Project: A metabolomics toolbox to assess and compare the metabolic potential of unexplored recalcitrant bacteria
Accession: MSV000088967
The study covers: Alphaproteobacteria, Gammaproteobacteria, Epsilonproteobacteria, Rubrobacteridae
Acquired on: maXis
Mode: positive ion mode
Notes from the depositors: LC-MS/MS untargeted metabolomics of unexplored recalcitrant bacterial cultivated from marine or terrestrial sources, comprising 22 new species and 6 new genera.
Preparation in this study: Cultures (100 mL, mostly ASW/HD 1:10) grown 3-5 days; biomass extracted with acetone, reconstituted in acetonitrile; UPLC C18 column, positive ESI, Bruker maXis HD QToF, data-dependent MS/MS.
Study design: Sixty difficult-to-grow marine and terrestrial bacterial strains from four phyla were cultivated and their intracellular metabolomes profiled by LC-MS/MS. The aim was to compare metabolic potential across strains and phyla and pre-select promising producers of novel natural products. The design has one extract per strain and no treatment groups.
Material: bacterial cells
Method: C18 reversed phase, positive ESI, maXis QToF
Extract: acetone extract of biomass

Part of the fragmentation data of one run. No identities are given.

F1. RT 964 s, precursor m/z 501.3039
Product m/z	81.0698	93.0704	135.1162	163.1472	243.2109	261.2213	305.2487	501.3032
INTENSITY	1	1	1	1	1	2	2	100

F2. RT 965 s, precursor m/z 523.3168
Product m/z	67.0542	89.0598	91.0546	93.0701	133.0860	261.2227	305.2468	523.3163
INTENSITY	1	1	1	1	1	1	2	100

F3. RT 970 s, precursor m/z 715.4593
Product m/z	301.1415	305.2478	491.2465	713.4443	715.4595
INTENSITY	2	1	1	11	100

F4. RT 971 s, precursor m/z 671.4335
Product m/z	301.1415	305.2486	357.1469	395.3146	669.4182	671.4341
INTENSITY	2	2	2	2	22	100

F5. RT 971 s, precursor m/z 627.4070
Product m/z	301.1418	625.3928	627.4081
INTENSITY	14	27	100

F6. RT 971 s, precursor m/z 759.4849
Product m/z	133.0868	301.1409	302.1460	305.2489	463.2501	483.1328	535.2716	757.4695	759.4856
INTENSITY	1	2	1	1	1	1	1	14	100

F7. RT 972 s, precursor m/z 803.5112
Product m/z	89.0605	305.2478	507.2769	579.2987	580.3047	801.4962	803.5123
INTENSITY	1	1	2	2	1	11	100

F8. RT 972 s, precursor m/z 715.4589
Product m/z	301.1424	305.2488	491.2482	713.4444	715.4592
INTENSITY	4	2	2	24	100

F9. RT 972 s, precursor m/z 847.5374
Product m/z	305.2487	551.3030	623.3248	773.4629	845.5224	847.5381
INTENSITY	1	2	3	1	12	100

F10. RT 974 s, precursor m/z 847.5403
Product m/z	305.2493	551.3029	623.3264	624.3287	637.3403	845.5231	847.5388
INTENSITY	1	2	2	1	1	22	100

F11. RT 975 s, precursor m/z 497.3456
Product m/z	495.3288	497.3457
INTENSITY	2	100

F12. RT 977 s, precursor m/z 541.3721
Product m/z	301.1403	539.3511	541.3708
INTENSITY	1	1	100

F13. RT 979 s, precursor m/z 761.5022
Product m/z	301.1414	307.2640	463.2516	535.2729	759.4777	761.5021
INTENSITY	1	2	1	1	3	100

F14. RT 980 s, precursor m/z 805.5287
Product m/z	89.0597	307.2637	507.2768	579.2974	803.5041	805.5286
INTENSITY	1	2	1	1	3	100

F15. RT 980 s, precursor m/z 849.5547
Product m/z	133.0861	155.0676	243.1199	307.2639	507.2787	551.3043	623.3254	846.5251	847.5320	849.5546
INTENSITY	1	1	1	2	1	1	1	1	3	100

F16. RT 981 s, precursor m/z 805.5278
Product m/z	89.0601	133.0867	199.0940	307.2639	507.2758	579.2959	803.5065	805.5270
INTENSITY	1	1	1	2	1	1	2	100

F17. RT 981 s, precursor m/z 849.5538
Product m/z	133.0861	155.0683	199.0950	243.1203	307.2623	551.3031	623.3271	637.3417	847.5309	849.5542
INTENSITY	1	1	1	1	1	1	1	1	3	100

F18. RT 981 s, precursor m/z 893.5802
Product m/z	199.0946	243.1189	287.1465	307.2636	419.2256	551.3054	595.3292	596.3334	667.3514	890.5511	891.5549	893.5801
INTENSITY	1	1	1	1	1	1	2	1	1	1	3	100

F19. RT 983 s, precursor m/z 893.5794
Product m/z	105.0702	111.0412	142.0606	199.0942	215.0900	243.1205	287.1477	307.2649	375.1994	595.3294	667.3487	891.5588	893.5806
INTENSITY	1	1	1	1	1	1	1	1	1	1	1	4	100

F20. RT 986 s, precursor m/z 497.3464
Product m/z	495.3288	497.3456
INTENSITY	1	100

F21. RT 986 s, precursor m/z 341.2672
Product m/z	105.0339	160.1125	301.1427	341.2669
INTENSITY	3	2	5	100

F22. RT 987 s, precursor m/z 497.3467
Product m/z	89.0595	495.3220	497.3458
INTENSITY	1	1	100

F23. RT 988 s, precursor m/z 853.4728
Product m/z	111.0416	142.0607	155.0681	156.0755	171.0632	199.0948	243.1207	287.1468	331.1732	347.1692	391.1949	850.5556	851.5612	853.4708
INTENSITY	1	2	3	1	2	2	3	1	2	1	1	2	3	100

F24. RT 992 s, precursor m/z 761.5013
Product m/z	89.0601	307.2638	535.2733	759.4772	761.5016
INTENSITY	1	2	1	2	100

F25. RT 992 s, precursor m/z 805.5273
Product m/z	307.2644	507.2764	579.2985	803.5074	805.5281
INTENSITY	2	1	1	2	100

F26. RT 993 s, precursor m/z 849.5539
Product m/z	307.2631	551.3030	623.3232	637.3417	847.5295	849.5535
INTENSITY	2	1	1	1	2	100

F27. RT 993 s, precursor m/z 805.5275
Product m/z	307.2640	507.2777	579.2985	803.5051	805.5277
INTENSITY	2	1	1	2	100

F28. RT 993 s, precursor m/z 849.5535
Product m/z	307.2637	551.3042	623.3258	847.5311	849.5538
INTENSITY	2	1	1	2	100

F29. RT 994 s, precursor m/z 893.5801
Product m/z	307.2643	595.3309	596.3329	667.3497	890.5449	891.5555	893.5803
INTENSITY	1	1	1	1	1	2	100

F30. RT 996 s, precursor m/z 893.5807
Product m/z	89.0598	307.2627	595.3278	667.3483	681.3679	723.4141	777.4570	891.5566	893.5797
INTENSITY	1	1	2	1	1	1	1	2	100

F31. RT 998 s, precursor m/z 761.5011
Product m/z	89.0596	307.2630	463.2515	535.2725	761.5014
INTENSITY	1	2	1	1	100

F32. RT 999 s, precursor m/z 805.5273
Product m/z	307.2637	507.2777	579.2996	805.5286
INTENSITY	2	1	1	100

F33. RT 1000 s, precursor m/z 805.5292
Product m/z	89.0601	307.2638	507.2774	579.2973	805.5274
INTENSITY	1	3	1	1	100

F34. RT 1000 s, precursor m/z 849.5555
Product m/z	307.2635	551.3039	623.3242	849.5527
INTENSITY	2	1	1	100

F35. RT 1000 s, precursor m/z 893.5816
Product m/z	307.2643	595.3304	667.3519	893.5809
INTENSITY	1	1	1	100

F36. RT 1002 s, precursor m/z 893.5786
Product m/z	307.2633	595.3284	596.3306	667.3491	891.5589	893.5795
INTENSITY	1	2	1	1	1	100

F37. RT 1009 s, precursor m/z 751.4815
Product m/z	323.2585	751.4811
INTENSITY	1	100

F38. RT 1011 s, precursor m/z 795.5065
Product m/z	323.2591	795.5068
INTENSITY	1	100

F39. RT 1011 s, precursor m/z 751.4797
Product m/z	323.2582	751.4798
INTENSITY	1	100

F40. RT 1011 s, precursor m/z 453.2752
Product m/z	89.0594	133.0857	227.2008	228.2039	371.1630	451.3028	453.2740
INTENSITY	2	2	9	2	2	19	100

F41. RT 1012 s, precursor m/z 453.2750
Product m/z	89.0595	227.2009	228.2030	371.1634	451.3027	453.2748
INTENSITY	3	9	2	3	29	100

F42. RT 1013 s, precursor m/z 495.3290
Product m/z	227.2012	495.3286
INTENSITY	5	100

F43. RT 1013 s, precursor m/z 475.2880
Product m/z	117.0913	227.2007	323.2587	324.2623	473.3438	475.2873
INTENSITY	2	6	7	3	3	100

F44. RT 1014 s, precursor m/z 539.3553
Product m/z	227.1997	539.3556
INTENSITY	2	100

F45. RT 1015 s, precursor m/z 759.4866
Product m/z	463.2516	757.4700	759.4864
INTENSITY	1	1	100

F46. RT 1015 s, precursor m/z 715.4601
Product m/z	343.2230	371.1645	713.4455	715.4614
INTENSITY	1	1	1	100

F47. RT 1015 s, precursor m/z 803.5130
Product m/z	507.2757	579.2988	801.4965	803.5133
INTENSITY	1	1	1	100

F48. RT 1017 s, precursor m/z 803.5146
Product m/z	507.2771	801.4939	803.5137
INTENSITY	1	1	100

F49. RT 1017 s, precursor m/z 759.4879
Product m/z	463.2507	757.4689	759.4868
INTENSITY	1	1	100

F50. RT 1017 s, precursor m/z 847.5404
Product m/z	551.3048	623.3259	845.5226	847.5401
INTENSITY	1	1	1	100

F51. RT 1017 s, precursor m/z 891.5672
Product m/z	595.3306	889.5496	891.5655
INTENSITY	1	1	100

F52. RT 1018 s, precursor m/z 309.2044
Product m/z	85.0766	91.0544	309.2053
INTENSITY	26	12	100

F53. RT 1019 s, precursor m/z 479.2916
Product m/z	89.0598	95.0861	133.0872	162.1345	177.1127	183.1383	323.2604	479.2914
INTENSITY	2	1	3	1	1	1	4	100

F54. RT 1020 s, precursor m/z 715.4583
Product m/z	713.4467	715.4608
INTENSITY	1	100

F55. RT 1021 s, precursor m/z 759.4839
Product m/z	463.2526	757.4704	759.4875
INTENSITY	1	1	100

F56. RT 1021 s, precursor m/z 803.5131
Product m/z	579.2997	801.4952	803.5129
INTENSITY	1	1	100

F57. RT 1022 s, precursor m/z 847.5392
Product m/z	551.3062	623.3218	845.5192	847.5392
INTENSITY	1	1	1	100

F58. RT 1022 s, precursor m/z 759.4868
Product m/z	463.2507	757.4754	759.4877
INTENSITY	1	1	100

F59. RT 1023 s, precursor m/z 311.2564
Product m/z	309.2253	309.3271	311.2565
INTENSITY	5	27	100

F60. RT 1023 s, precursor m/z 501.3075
Product m/z	89.0596	133.0860	177.1123	323.2580	501.3033
INTENSITY	2	1	1	2	100

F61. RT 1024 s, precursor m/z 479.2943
Product m/z	69.0696	79.0542	89.0598	133.0863	279.2323	323.2590	479.2903
INTENSITY	2	1	3	2	1	2	100

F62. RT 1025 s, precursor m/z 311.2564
Product m/z	309.2245	309.3270	311.2567
INTENSITY	5	13	100

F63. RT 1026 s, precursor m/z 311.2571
Product m/z	91.0548	309.2262	309.3288	311.2574
INTENSITY	3	4	6	100

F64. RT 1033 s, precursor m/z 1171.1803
Product m/z	597.0873	598.0884	599.0912
INTENSITY	100	66	13

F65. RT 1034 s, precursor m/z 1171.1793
Product m/z	597.0875	598.0886	599.0912
INTENSITY	100	66	13

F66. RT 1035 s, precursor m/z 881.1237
Product m/z	77.0388	194.9531	460.9873	537.0188	538.0228	555.0302	575.1019	594.0767	594.5788	595.0809	595.5812	597.0846	598.0886	879.5666
INTENSITY	9	4	5	14	4	8	5	100	62	26	7	53	7	8

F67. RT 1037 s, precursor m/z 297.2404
Product m/z	83.0859	297.2408
INTENSITY	3	100

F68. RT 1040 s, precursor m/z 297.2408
Product m/z	95.0856	297.2408
INTENSITY	2	100

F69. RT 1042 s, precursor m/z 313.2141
Product m/z	117.0698	311.2197	311.2564	313.2142
INTENSITY	3	4	99	100

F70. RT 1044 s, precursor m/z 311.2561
Product m/z	311.2204	311.2564
INTENSITY	2	100

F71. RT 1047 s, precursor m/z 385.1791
Product m/z	385.1792	385.2924
INTENSITY	100	16

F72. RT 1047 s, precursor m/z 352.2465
Product m/z	81.0185	94.0265	98.0715	99.0797	100.0870	108.0426	113.0952	126.1030	150.0891	165.1126	194.1153	195.1196	350.2791	350.3539
INTENSITY	20	4	5	3	6	2	4	5	6	9	18	3	4	100

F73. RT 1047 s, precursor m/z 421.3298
Product m/z	420.3946	421.3301
INTENSITY	5	100

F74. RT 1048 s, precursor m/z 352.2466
Product m/z	81.0187	84.0556	94.0266	98.0719	100.0866	108.0423	113.0944	126.1030	150.0894	165.1128	194.1160	210.1114	350.2819	350.3541
INTENSITY	46	3	10	6	8	5	4	4	11	13	42	4	16	100

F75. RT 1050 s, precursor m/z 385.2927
Product m/z	385.1786	385.2927
INTENSITY	16	100

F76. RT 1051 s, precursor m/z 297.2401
Product m/z	296.2569	297.2402
INTENSITY	2	100

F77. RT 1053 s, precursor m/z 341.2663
Product m/z	91.0542	341.2667
INTENSITY	1	100

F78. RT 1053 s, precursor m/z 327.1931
Product m/z	105.0698	325.2738	325.3411	327.1935
INTENSITY	14	14	17	100

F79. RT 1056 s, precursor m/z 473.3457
Product m/z	95.0851	471.2907	473.3441
INTENSITY	1	1	100

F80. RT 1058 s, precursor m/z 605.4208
Product m/z	325.2725	605.4218
INTENSITY	2	100

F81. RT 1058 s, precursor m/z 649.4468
Product m/z	325.2727	649.4479
INTENSITY	3	100

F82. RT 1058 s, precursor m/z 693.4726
Product m/z	279.2328	325.2730	355.2852	693.4745
INTENSITY	3	4	3	100

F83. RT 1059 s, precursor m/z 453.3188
Product m/z	89.0597	385.1778	451.3006	453.3186
INTENSITY	1	3	1	100

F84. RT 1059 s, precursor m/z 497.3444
Product m/z	89.0601	495.3286	497.3444
INTENSITY	2	2	100

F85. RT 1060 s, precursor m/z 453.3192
Product m/z	385.1773	453.3182
INTENSITY	2	100

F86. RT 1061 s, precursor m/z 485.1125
Product m/z	485.1118	485.3533
INTENSITY	100	5

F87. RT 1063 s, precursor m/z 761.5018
Product m/z	463.2510	759.4835	761.5016
INTENSITY	1	1	100

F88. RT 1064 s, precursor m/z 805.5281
Product m/z	507.2765	803.5132	805.5281
INTENSITY	1	1	100

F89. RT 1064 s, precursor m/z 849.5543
Product m/z	551.3047	849.5543
INTENSITY	1	100

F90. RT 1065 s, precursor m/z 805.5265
Product m/z	507.2777	805.5283
INTENSITY	1	100

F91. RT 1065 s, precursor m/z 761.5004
Product m/z	463.2513	761.5018
INTENSITY	1	100
